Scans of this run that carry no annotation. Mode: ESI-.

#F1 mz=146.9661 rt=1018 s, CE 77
41.115 4
51.204 4
51.680 5
60.243 4
61.988 100
108.039 4

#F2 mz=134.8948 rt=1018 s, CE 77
79.082 4
99.926 14
134.895 100

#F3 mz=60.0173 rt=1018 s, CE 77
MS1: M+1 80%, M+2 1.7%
60.017 100

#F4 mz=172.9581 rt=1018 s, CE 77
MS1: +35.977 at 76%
76.970 28
154.948 100

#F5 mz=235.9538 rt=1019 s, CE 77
57.724 52
59.014 100
222.068 57

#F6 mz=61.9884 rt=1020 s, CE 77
45.994 7
61.988 100

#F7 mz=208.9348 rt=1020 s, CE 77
80.701 77
129.728 99
154.949 100

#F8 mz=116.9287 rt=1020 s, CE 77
47.965 2
73.030 5
99.926 33
116.929 100

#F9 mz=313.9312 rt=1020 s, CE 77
61.988 100
65.999 8
122.000 8
153.915 9

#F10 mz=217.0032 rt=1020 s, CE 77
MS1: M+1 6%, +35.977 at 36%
59.014 100
79.060 10
174.993 30
217.004 14

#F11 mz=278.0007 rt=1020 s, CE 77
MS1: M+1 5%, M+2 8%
56.678 85
61.988 81
66.560 77
84.782 80
88.396 82
90.335 100
103.120 81
135.983 84

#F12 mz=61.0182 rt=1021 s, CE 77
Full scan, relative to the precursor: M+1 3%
60.993 1
61.018 100

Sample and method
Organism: Escherichia coli
Instrument: Thermo Orbitrap Exploris 240
Sample: material: bacterial cell pellet; strain: clinical isolate; time: 4 h; dose: 4x MIC
Data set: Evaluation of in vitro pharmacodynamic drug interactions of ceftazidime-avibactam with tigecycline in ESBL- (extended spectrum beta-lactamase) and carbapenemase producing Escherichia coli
